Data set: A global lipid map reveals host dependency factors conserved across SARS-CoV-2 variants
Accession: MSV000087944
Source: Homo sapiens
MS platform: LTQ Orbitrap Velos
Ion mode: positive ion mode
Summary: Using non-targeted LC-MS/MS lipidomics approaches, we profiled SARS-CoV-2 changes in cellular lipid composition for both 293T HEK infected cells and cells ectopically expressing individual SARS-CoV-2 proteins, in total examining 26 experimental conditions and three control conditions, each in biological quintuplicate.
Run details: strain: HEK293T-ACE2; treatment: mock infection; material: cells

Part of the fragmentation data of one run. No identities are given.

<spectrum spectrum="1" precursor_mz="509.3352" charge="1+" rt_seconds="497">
<Mz>448.2454 466.2498 491.2772 509.3356</Mz>
<abundance>100 100 20 6</abundance>
</spectrum>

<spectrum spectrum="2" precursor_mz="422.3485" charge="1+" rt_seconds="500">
<Mz>92.8824 124.9993 126.0854 126.8874 184.0742 191.9478 197.0477 242.8867 255.2321 281.2905 302.9502 381.0980 422.3428</Mz>
<abundance>4 14 4 4 20 3 4 4 33 4 4 4 100</abundance>
</spectrum>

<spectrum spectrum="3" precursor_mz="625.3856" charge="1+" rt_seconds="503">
<Mz>184.0858 185.1623 476.4525 504.4176 510.5242 511.3951 551.3280 566.2723 567.2397 582.4065 589.3114 606.3550 607.3607 613.3629</Mz>
<abundance>12 18 13 14 12 100 13 11 17 15 28 12 34 12</abundance>
</spectrum>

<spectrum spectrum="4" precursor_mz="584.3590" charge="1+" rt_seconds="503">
<Mz>327.2440 371.2402 567.2812</Mz>
<abundance>28 17 100</abundance>
</spectrum>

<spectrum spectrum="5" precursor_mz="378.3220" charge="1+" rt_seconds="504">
<Mz>100.1124 131.0858 133.0655 167.9941 211.1127 233.2277 255.2330 327.3889 339.8154</Mz>
<abundance>16 5 11 8 31 8 100 5 3</abundance>
</spectrum>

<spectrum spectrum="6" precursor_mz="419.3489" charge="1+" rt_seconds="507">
<Mz>180.9688 280.9681 301.1592 315.0686 317.1500 355.3967 358.0349 359.2893 361.2216 377.3512 383.4286 400.4383 401.3294 407.4531</Mz>
<abundance>14 17 21 35 40 39 21 19 24 19 21 15 100 12</abundance>
</spectrum>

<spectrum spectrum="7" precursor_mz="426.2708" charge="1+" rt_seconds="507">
<Mz>95.0666 105.0700 106.0734 107.0765 133.8615 153.0130 252.1485 310.2534</Mz>
<abundance>6 100 79 10 6 5 6 6</abundance>
</spectrum>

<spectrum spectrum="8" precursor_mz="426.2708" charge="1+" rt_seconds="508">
<Mz>105.0307 107.0866 225.1004 226.0977 227.1476 301.1636 302.1558 303.1339 330.2663 331.3031 350.3591</Mz>
<abundance>11 3 12 39 10 15 95 100 9 8 8</abundance>
</spectrum>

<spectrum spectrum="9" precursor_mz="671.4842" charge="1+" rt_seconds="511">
<Mz>199.2397 255.1865 293.1835 399.2485 459.2495 473.8967 504.3175 551.4142 566.2374 611.4568 635.5698 652.3928 653.4277 654.2213</Mz>
<abundance>9 6 9 100 7 7 36 5 38 6 6 5 7 16</abundance>
</spectrum>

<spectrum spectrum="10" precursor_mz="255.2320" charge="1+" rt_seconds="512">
<Mz>254.0975 254.1910 254.2486 255.0232 255.1054 255.1982 255.2117 255.2323</Mz>
<abundance>1 14 1 1 2 5 3 100</abundance>
</spectrum>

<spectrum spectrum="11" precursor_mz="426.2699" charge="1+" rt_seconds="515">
<Mz>105.0700 106.0733 107.0769 226.1321 302.1633 303.1646 330.1954 331.1979</Mz>
<abundance>100 74 12 4 4 5 4 6</abundance>
</spectrum>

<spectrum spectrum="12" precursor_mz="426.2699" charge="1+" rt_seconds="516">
<Mz>106.1142 225.0699 226.0751 227.1068 301.1186 302.1437 303.1682 331.2237</Mz>
<abundance>9 15 33 18 15 74 100 7</abundance>
</spectrum>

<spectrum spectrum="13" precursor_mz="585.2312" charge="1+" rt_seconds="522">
<Mz>137.9103 263.1960 279.1146 295.1576 313.1679 329.1777 371.1941 386.2322 400.2362 416.7996 418.2030 480.2274 567.3758 568.4381</Mz>
<abundance>12 4 5 11 51 16 6 61 3 3 100 4 100 47</abundance>
</spectrum>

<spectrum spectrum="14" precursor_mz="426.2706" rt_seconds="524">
<Mz>105.0700 106.0733 107.0769 302.1643 303.1667 330.1949 331.1958 424.2484</Mz>
<abundance>100 63 10 5 5 4 11 4</abundance>
</spectrum>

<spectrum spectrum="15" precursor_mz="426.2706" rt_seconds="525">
<Mz>105.0531 106.0390 225.0863 226.0545 227.0534 301.1166 302.1161 303.1071 330.1532 331.1326</Mz>
<abundance>11 8 14 34 20 17 90 100 5 10</abundance>
</spectrum>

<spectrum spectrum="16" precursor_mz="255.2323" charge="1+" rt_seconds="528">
<Mz>254.0975 254.1912 255.0235 255.1010 255.1976 255.2040 255.2325 255.2538 255.2659 255.2805</Mz>
<abundance>1 13 3 3 4 1 100 1 2 1</abundance>
</spectrum>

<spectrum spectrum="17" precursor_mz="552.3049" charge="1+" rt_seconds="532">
<Mz>295.1505 296.2018 341.2656 342.2233 385.3789 491.9580 492.9108 494.1805 496.2751 499.0045 516.0551 534.2879 535.3052 540.8858</Mz>
<abundance>74 57 24 25 39 40 28 96 62 34 34 100 63 72</abundance>
</spectrum>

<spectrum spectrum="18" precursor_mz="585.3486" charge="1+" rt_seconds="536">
<Mz>138.0293 263.2187 279.2479 295.2700 313.2299 329.1786 371.3054 386.2983 417.4104 418.2658 527.3560 549.4025 567.4044 568.4233</Mz>
<abundance>19 6 4 13 30 41 5 26 8 100 7 5 15 21</abundance>
</spectrum>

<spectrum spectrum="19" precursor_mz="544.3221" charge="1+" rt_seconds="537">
<Mz>225.2035 283.3185 327.2661 391.2328 403.2174 486.5741 508.4274 509.3869 525.5036 526.3755 527.4149 536.0701</Mz>
<abundance>5 6 3 100 11 5 4 5 7 52 12 5</abundance>
</spectrum>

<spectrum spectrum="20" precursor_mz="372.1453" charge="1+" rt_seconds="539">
<Mz>283.2637 316.0832 372.1457</Mz>
<abundance>59 14 100</abundance>
</spectrum>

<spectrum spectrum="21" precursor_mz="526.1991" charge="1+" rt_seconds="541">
<Mz>105.0700 133.0869 184.0738 185.0772 186.0782 246.1714 287.1434 317.2240 391.2061</Mz>
<abundance>100 6 69 18 7 4 13 8 92</abundance>
</spectrum>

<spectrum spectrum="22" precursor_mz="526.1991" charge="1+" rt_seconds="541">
<Mz>183.9831 184.9819 287.0500 325.2982 327.0757 391.1307 391.7503 403.1390 405.2194 423.2361 468.0918 507.3505 508.3803 509.2104</Mz>
<abundance>19 5 44 3 10 100 5 56 10 4 18 26 19 29</abundance>
</spectrum>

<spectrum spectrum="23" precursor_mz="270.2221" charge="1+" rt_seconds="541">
<Mz>120.1123 165.0960 166.2094 188.1985 197.2388 200.2565 210.2050 211.2600 225.8734 228.8959 234.2318 235.2628 252.2274 253.2263</Mz>
<abundance>24 13 18 12 12 41 21 14 22 12 21 20 100 62</abundance>
</spectrum>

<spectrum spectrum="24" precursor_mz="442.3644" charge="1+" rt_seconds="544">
<Mz>99.0601 321.3611 336.2099 382.3923 384.2974 401.1512 410.4305 423.2878 425.2745 425.8926</Mz>
<abundance>4 3 4 17 4 19 11 3 100 4</abundance>
</spectrum>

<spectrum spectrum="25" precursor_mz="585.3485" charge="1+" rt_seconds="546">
<Mz>328.3870 329.1912 371.2071 372.3765 386.3697 418.3050 444.3705 459.3885 527.4157 549.3743 553.4066 567.3871 568.4811 577.1021</Mz>
<abundance>19 14 12 15 17 53 17 21 51 17 12 61 100 30</abundance>
</spectrum>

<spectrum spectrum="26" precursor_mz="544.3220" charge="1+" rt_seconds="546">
<Mz>329.2824 391.2960 403.1791 438.5328 451.4135 484.3025 486.0742 507.5793 508.2422 509.3415 526.2281 527.4561 534.9633 536.0211</Mz>
<abundance>9 100 6 6 6 11 8 7 15 11 61 34 8 8</abundance>
</spectrum>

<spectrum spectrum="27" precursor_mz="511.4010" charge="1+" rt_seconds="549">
<Mz>185.1490 199.1184 256.2140 296.3272 344.1281 364.2904 365.3635 367.2682 436.3862 451.3882 453.2452 492.4009 493.3601 494.4317</Mz>
<abundance>34 7 6 4 3 14 100 11 24 3 11 3 12 5</abundance>
</spectrum>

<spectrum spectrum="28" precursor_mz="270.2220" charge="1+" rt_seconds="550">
<Mz>109.0874 153.1215 168.0975 205.1966 210.1809 211.0373 212.1180 213.1324 217.1506 225.8607 228.2466 234.2196 235.2466 238.1338</Mz>
<abundance>25 31 52 46 50 65 68 60 84 82 100 53 55 73</abundance>
</spectrum>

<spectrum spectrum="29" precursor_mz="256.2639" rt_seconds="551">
<Mz>194.0103 256.2640</Mz>
<abundance>1 100</abundance>
</spectrum>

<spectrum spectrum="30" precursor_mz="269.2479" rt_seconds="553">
<Mz>268.1125 268.2068 268.2639 269.1168 269.1918 269.2113 269.2481 269.2909 269.3002</Mz>
<abundance>2 27 1 2 1 4 100 1 1</abundance>
</spectrum>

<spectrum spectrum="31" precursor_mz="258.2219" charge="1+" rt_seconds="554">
<Mz>124.0894 149.9033 164.1273 183.9820 187.2329 188.1445 198.0661 199.9522 201.1196 226.1834 240.2041 241.1419 253.1177 254.0616</Mz>
<abundance>24 21 21 13 21 29 54 22 17 31 100 60 26 33</abundance>
</spectrum>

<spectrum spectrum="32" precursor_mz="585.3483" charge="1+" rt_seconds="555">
<Mz>303.0416 311.3065 371.1272 418.1802 443.5048 471.0740 479.5050 526.3933 527.3766 547.2429 549.0278 567.4333 568.3394 576.8915</Mz>
<abundance>12 33 6 14 7 6 8 7 22 5 6 28 100 26</abundance>
</spectrum>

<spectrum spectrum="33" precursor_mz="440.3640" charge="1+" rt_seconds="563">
<Mz>158.0305 255.2797 319.3003 334.3559 337.2578 340.1461 341.1212 382.3268 383.2720 394.3320 395.3276 421.3098 422.3272 423.2719</Mz>
<abundance>17 24 23 29 39 28 27 25 22 50 19 43 100 55</abundance>
</spectrum>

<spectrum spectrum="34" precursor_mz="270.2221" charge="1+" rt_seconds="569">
<Mz>269.1185 269.2097 269.2483 269.3032 270.0473 270.1285 270.2223 270.2499 270.2703 270.2778 270.3083</Mz>
<abundance>1 4 18 1 2 3 100 6 1 3 1</abundance>
</spectrum>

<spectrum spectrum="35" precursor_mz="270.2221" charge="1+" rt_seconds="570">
<Mz>135.0728 176.0803 187.1730 187.9797 199.1046 200.2170 207.0572 214.1825 225.9573 227.1566 228.2649 251.1577 252.1872 253.2744</Mz>
<abundance>12 11 10 14 16 31 14 30 51 12 34 9 76 100</abundance>
</spectrum>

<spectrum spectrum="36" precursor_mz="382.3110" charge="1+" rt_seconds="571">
<Mz>173.1339 255.2028 298.2946 300.2393 301.3196 320.2960 322.3276 341.0503 347.2439 350.2813 363.4476 364.4106 365.3724</Mz>
<abundance>4 8 3 100 17 6 4 4 4 5 4 28 4</abundance>
</spectrum>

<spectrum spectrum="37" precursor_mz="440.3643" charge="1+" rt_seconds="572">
<Mz>272.2378 273.2306 274.2281 304.7589 317.2056 334.3802 337.1260 358.2874 384.2674 394.3230 398.4538 405.3555 422.4906 423.4252</Mz>
<abundance>18 56 36 19 20 17 41 22 34 17 22 19 66 100</abundance>
</spectrum>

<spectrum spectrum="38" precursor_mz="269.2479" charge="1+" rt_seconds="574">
<Mz>268.1117 268.2071 268.3007 269.1174 269.2120 269.2484 269.2702 269.2923 269.3000</Mz>
<abundance>1 13 1 1 2 100 2 1 1</abundance>
</spectrum>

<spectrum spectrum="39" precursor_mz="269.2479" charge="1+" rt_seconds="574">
<Mz>69.0534 79.1002 145.1100 151.1453 159.1083 173.1550 199.1440 205.2479 211.1978 213.2605 225.2765 227.1746 233.2967 251.2473</Mz>
<abundance>29 16 21 20 15 20 25 45 29 57 21 24 20 100</abundance>
</spectrum>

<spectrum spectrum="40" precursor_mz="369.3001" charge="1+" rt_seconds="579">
<Mz>95.0855 109.1017 121.1015 123.1172 135.1166 137.1326 245.2267 263.2368 289.2536 307.2631 325.2744 327.0800 351.2895 369.2966</Mz>
<abundance>22 20 17 18 21 13 31 25 20 86 16 14 50 100</abundance>
</spectrum>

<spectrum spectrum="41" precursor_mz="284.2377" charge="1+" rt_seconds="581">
<Mz>283.2261 283.2609 283.2841 284.0538 284.1454 284.1816 284.2382 284.2662 284.2948 284.3297</Mz>
<abundance>14 14 3 1 4 1 100 7 22 1</abundance>
</spectrum>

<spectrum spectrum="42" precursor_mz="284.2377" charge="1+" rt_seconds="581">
<Mz>111.1019 114.0651 121.1017 128.1355 154.1813 170.9399 182.1504 213.1808 242.2119 248.2365 265.2691 266.2943 267.2681 277.2685</Mz>
<abundance>7 10 10 7 7 7 7 6 8 28 8 50 100 8</abundance>
</spectrum>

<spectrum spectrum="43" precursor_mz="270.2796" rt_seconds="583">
<Mz>269.1187 269.2094 269.2483 269.3032 270.0472 270.1291 270.2227 270.2530 270.2797 270.3028 270.3163 270.3320</Mz>
<abundance>1 4 5 1 2 4 77 2 100 1 1 1</abundance>
</spectrum>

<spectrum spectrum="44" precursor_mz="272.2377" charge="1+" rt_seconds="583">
<Mz>271.1343 271.2260 271.2832 272.0640 272.1445 272.2380 272.2620 272.2820</Mz>
<abundance>2 22 22 3 11 100 1 4</abundance>
</spectrum>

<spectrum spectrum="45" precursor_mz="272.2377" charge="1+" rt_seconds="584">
<Mz>123.1181 140.1531 158.0070 159.8766 184.0013 187.1694 211.9465 213.0338 226.9514 230.1626 236.9750 253.2038 254.2708 255.2060</Mz>
<abundance>4 3 7 5 5 4 100 7 14 9 3 4 63 42</abundance>
</spectrum>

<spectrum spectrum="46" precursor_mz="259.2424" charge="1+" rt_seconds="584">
<Mz>95.0857 109.1013 121.1013 123.1170 125.1327 135.1171 149.1328 161.1328 163.1487 175.1487 177.1642 189.1644 203.1799 259.2448</Mz>
<abundance>3 8 3 6 15 37 16 3 5 5 10 4 10 100</abundance>
</spectrum>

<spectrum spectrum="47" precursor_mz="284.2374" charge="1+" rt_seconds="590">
<Mz>249.2496 267.2604 284.2386</Mz>
<abundance>1 1 100</abundance>
</spectrum>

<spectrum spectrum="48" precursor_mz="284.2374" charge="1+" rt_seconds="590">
<Mz>123.1050 149.1657 153.8589 193.2098 200.2219 207.1463 208.1984 214.1830 224.2710 248.3053 249.2908 266.3285 267.2813</Mz>
<abundance>6 4 5 4 5 4 3 5 3 10 49 19 100</abundance>
</spectrum>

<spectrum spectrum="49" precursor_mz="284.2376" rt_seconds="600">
<Mz>283.1371 283.2259 283.2640 283.2862 283.3199 284.0535 284.1453 284.2375 284.2671 284.2959 284.3279</Mz>
<abundance>1 8 79 2 1 1 4 100 36 19 1</abundance>
</spectrum>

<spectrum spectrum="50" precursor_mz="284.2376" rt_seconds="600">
<Mz>95.0989 107.0828 111.1526 153.1609 167.0678 185.0580 196.0997 211.0792 228.1886 237.1232 249.2331 252.0552 266.2509 267.2684</Mz>
<abundance>6 6 6 9 6 7 6 7 6 9 45 12 19 100</abundance>
</spectrum>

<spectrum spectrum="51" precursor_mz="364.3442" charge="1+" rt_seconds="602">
<Mz>254.3062 270.3402 272.3157 290.3085 345.3566 346.3542</Mz>
<abundance>18 4 100 66 17 54</abundance>
</spectrum>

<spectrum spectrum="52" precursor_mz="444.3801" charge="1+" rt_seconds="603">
<Mz>152.8196 164.0891 277.1840 278.1874 279.2002 317.1922 321.0639 324.2654 325.3308 409.2921 416.8064</Mz>
<abundance>24 30 55 100 31 28 23 72 31 48 28</abundance>
</spectrum>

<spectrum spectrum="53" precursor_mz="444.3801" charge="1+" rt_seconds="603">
<Mz>276.9995 323.2565 324.2123 325.3357 370.1359 384.2160 386.2419 398.7283 403.2466 408.3597 409.3053 425.3797 426.4462 427.2846</Mz>
<abundance>15 14 56 13 19 25 100 9 26 16 21 8 34 19</abundance>
</spectrum>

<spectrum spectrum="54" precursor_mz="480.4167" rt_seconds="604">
<Mz>173.0712 295.1995 313.2205 336.3626 379.3957 391.3971 448.3841</Mz>
<abundance>4 13 47 5 100 4 6</abundance>
</spectrum>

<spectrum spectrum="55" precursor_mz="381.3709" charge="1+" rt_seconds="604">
<Mz>319.3321 345.2687 346.3059 363.3584 364.3029</Mz>
<abundance>6 9 36 12 100</abundance>
</spectrum>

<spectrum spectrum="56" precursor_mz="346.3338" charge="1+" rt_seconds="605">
<Mz>95.0848 121.0661 135.1435 136.0295 149.1859 252.3059 253.2801 254.2819 270.3063 271.3114 272.3000 290.2998 328.3307</Mz>
<abundance>4 6 7 3 3 3 12 33 4 27 100 19 6</abundance>
</spectrum>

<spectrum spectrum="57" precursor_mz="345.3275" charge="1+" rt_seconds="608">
<Mz>121.0861 135.0754 149.0715 252.2740 253.2966 270.3385 271.3109 289.2577 309.3320 327.3454</Mz>
<abundance>3 5 3 8 33 20 100 21 4 10</abundance>
</spectrum>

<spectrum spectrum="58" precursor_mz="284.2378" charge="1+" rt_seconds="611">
<Mz>283.2263 283.2631 284.0517 284.1454 284.2380 284.2652 284.2950 284.3300</Mz>
<abundance>7 15 1 3 100 5 15 1</abundance>
</spectrum>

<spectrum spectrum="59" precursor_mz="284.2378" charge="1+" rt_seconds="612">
<Mz>83.1196 95.1249 97.1338 102.0444 157.0872 170.1352 200.2481 224.0071 228.2648 247.2944 249.2497 252.2282 266.2131 267.2784</Mz>
<abundance>11 9 10 9 13 7 7 7 6 8 23 11 96 100</abundance>
</spectrum>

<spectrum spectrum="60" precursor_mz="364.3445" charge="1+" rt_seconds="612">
<Mz>253.2427 254.2366 270.2743 271.2660 272.2457 289.2477 290.2335 345.2798 346.2955</Mz>
<abundance>7 21 4 25 100 5 76 19 60</abundance>
</spectrum>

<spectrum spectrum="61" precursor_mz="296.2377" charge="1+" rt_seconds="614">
<Mz>295.1346 295.2255 295.2625 296.0652 296.1448 296.2379 296.2625 296.2936</Mz>
<abundance>1 14 1 1 4 100 2 12</abundance>
</spectrum>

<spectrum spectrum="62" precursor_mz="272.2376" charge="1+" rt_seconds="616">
<Mz>75.0285 97.1365 135.1471 149.1382 153.1304 178.1509 202.2151 212.0222 226.8881 237.1219 254.1623 255.1964</Mz>
<abundance>6 3 7 7 3 4 4 24 8 6 100 15</abundance>
</spectrum>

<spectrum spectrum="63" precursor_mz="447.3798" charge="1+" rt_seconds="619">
<Mz>202.2188 281.3157 283.3093 294.3006 387.4114 388.2703 389.1910 395.3649 406.3240 412.3456 430.3964 431.3805</Mz>
<abundance>5 13 3 14 11 100 4 3 14 4 18 10</abundance>
</spectrum>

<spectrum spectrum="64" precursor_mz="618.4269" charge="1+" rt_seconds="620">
<Mz>227.1832 352.2370 483.2819 514.2411 515.3088 517.3396 533.2364 557.0688 560.3499 561.3974 582.6667 599.9615 600.7043 601.4290</Mz>
<abundance>7 8 7 9 10 8 55 12 100 10 18 21 15 21</abundance>
</spectrum>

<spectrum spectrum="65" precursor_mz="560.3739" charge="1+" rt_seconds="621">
<Mz>137.0069 173.0661 179.0656 196.0612 255.1506 278.1441 478.2624 501.3448</Mz>
<abundance>3 38 5 12 23 100 3 7</abundance>
</spectrum>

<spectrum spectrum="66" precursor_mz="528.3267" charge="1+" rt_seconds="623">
<Mz>131.0105 147.0149 197.0140 208.9898 225.0331 235.0565 301.0966 302.9985 329.1215 405.1515 433.1660</Mz>
<abundance>61 11 13 4 100 3 65 5 4 9 13</abundance>
</spectrum>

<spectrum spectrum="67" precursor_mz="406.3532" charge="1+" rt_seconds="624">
<Mz>105.0693 122.9635 215.9079 271.1355 297.8744 315.0837 356.8222 361.2804 391.2058 406.3482</Mz>
<abundance>29 13 13 14 15 16 14 13 100 15</abundance>
</spectrum>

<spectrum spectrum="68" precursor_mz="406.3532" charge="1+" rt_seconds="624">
<Mz>283.2652 301.2534 328.2777 363.2492 370.4497 374.3323 388.4312 389.3454 391.2701</Mz>
<abundance>6 6 10 3 6 4 21 100 23</abundance>
</spectrum>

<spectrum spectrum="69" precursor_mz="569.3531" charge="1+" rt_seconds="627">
<Mz>227.2251 327.2856 383.2575 401.3975 402.3114 403.1278 421.1956 463.3432 509.1127 511.3328 533.0539 551.4149 552.4642 560.3759</Mz>
<abundance>34 17 19 17 42 14 14 34 13 100 19 77 58 16</abundance>
</spectrum>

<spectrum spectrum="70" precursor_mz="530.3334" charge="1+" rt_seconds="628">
<Mz>130.9932 131.9899 147.0009 148.0090 197.0251 198.0190 225.0954 226.0576 227.0575 301.0740 302.0919 303.1093 407.1941 435.2079</Mz>
<abundance>74 53 11 8 8 11 61 100 39 20 58 34 8 18</abundance>
</spectrum>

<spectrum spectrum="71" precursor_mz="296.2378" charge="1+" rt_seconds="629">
<Mz>295.1336 295.2253 295.3194 296.0652 296.1449 296.2379 296.2609 296.2948 296.3212</Mz>
<abundance>1 11 3 1 3 100 1 17 1</abundance>
</spectrum>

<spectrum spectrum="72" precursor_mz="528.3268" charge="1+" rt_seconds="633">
<Mz>131.0381 147.0341 197.0694 209.0767 225.0961 301.1354 303.1383 329.1991 405.3014 433.2769</Mz>
<abundance>58 11 12 5 100 62 5 4 10 15</abundance>
</spectrum>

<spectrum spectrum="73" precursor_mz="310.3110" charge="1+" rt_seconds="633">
<Mz>228.2329 310.3110</Mz>
<abundance>26 100</abundance>
</spectrum>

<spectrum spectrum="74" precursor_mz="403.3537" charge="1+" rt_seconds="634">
<Mz>99.0626 105.1242 133.0958 259.2286 265.2629 277.2270 333.2559 343.1643 343.7717 359.2504 361.2500 362.2246 367.2995 385.3231</Mz>
<abundance>8 14 5 5 5 5 5 100 5 66 11 6 7 30</abundance>
</spectrum>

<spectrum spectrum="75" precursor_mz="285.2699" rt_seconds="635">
<Mz>284.2380 284.2663 284.3148 284.3224 285.2408 285.2699</Mz>
<abundance>19 100 1 1 4 14</abundance>
</spectrum>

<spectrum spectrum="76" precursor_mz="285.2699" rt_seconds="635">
<Mz>69.0734 95.0707 96.1240 110.1363 111.0389 121.0952 122.0624 124.1028 135.1363 136.1573 149.1508 150.1448 220.2015 238.2659</Mz>
<abundance>23 44 21 30 20 25 25 19 22 28 21 38 100 53</abundance>
</spectrum>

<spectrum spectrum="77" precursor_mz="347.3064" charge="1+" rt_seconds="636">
<Mz>105.0860 177.9782 220.9254 248.2533 283.2609 284.2815 285.2700 287.0952 309.2801 347.3098</Mz>
<abundance>17 18 20 18 40 28 77 18 91 100</abundance>
</spectrum>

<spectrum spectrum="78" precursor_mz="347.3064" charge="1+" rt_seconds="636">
<Mz>283.2534 284.2556 285.2747</Mz>
<abundance>15 19 100</abundance>
</spectrum>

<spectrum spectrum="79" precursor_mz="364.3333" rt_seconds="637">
<Mz>163.1985 271.3178 272.3236 282.2857 290.2914 292.1946 318.3292 336.2665 347.3507</Mz>
<abundance>4 15 61 3 52 3 4 6 100</abundance>
</spectrum>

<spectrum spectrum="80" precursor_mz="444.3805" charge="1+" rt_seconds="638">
<Mz>176.9735 278.1286 279.1809 323.2243 324.2383 325.2758 383.1890 384.2654 385.2391 386.3329 402.4609 403.2375 426.4245 427.2971</Mz>
<abundance>12 23 19 11 46 35 52 100 20 13 22 90 24 19</abundance>
</spectrum>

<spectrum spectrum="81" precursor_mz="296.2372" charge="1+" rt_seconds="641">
<Mz>295.1371 295.2249 296.0647 296.1452 296.1802 296.1962 296.2104 296.2379 296.2917</Mz>
<abundance>1 10 1 3 1 1 2 100 9</abundance>
</spectrum>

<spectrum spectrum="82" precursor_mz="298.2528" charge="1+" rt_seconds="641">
<Mz>297.1530 297.2416 297.3066 298.0829 298.1606 298.1945 298.2050 298.2254 298.2536</Mz>
<abundance>1 24 1 1 5 1 1 2 100</abundance>
</spectrum>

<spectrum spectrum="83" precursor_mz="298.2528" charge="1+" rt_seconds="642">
<Mz>135.9132 211.2638 213.1677 242.1212 244.2455 245.1612 263.2170 280.1375 281.2058</Mz>
<abundance>4 4 6 4 4 8 35 37 100</abundance>
</spectrum>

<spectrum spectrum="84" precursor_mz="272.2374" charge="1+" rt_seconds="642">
<Mz>134.0943 155.0600 184.0651 211.9007 212.8591 215.2344 226.1252 229.1305 230.2168 231.1005 253.1167 254.2733 255.1568 265.9616</Mz>
<abundance>8 6 5 97 7 5 5 7 17 5 5 100 38 5</abundance>
</spectrum>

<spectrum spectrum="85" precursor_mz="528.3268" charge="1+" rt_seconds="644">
<Mz>121.0233 131.0290 147.0149 197.0437 207.1079 209.0544 225.0981 235.1343 251.1124 301.1503 303.0336 329.1829 405.2516 433.2073</Mz>
<abundance>9 100 6 48 12 26 86 11 13 88 9 14 55 9</abundance>
</spectrum>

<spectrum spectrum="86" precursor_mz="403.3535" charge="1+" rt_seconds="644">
<Mz>105.0368 158.0798 159.1012 173.0654 236.0585 265.2346 273.1265 297.2222 311.3009 343.0975 347.1402 359.2195 383.2035 385.2656</Mz>
<abundance>14 8 11 7 11 10 8 8 7 100 11 73 17 55</abundance>
</spectrum>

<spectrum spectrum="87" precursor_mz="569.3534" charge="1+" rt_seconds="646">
<Mz>90.0626 97.1007 117.0905 133.0861 134.0894 167.9939 177.1130 178.1150 227.1992 327.1991 419.9858 455.3032 463.2524 535.4313</Mz>
<abundance>14 10 11 100 20 5 26 9 4 7 5 7 9 5</abundance>
</spectrum>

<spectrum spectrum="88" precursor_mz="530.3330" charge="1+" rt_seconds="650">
<Mz>131.0402 132.0034 197.0532 198.0738 199.1539 209.1074 225.1303 226.1209 227.2087 301.1628 302.1754 303.1883 406.2457 407.2351</Mz>
<abundance>100 60 27 37 10 12 37 51 19 18 58 40 24 39</abundance>
</spectrum>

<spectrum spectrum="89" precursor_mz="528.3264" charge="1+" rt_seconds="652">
<Mz>121.0172 131.0359 197.0464 207.1568 209.1629 225.0932 235.1844 251.0736 287.1978 301.1549 303.1179 329.1461 355.2609 405.2472</Mz>
<abundance>8 100 44 13 9 61 3 12 3 71 10 5 3 43</abundance>
</spectrum>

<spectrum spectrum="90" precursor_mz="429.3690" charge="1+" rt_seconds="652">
<Mz>165.0202 262.0893 263.1631 271.3067 299.3178 307.1652 311.3400 331.2621 383.3208 388.4008 393.3063 409.3900 411.4139 412.3711</Mz>
<abundance>27 27 14 13 15 18 14 13 17 20 100 59 69 18</abundance>
</spectrum>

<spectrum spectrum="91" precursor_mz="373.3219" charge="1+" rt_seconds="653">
<Mz>248.2544 249.3149 265.2634 266.3073 267.2374 283.1974 284.2575 285.2314 309.2848 310.2906 311.2973</Mz>
<abundance>4 8 16 25 44 12 23 50 14 19 100</abundance>
</spectrum>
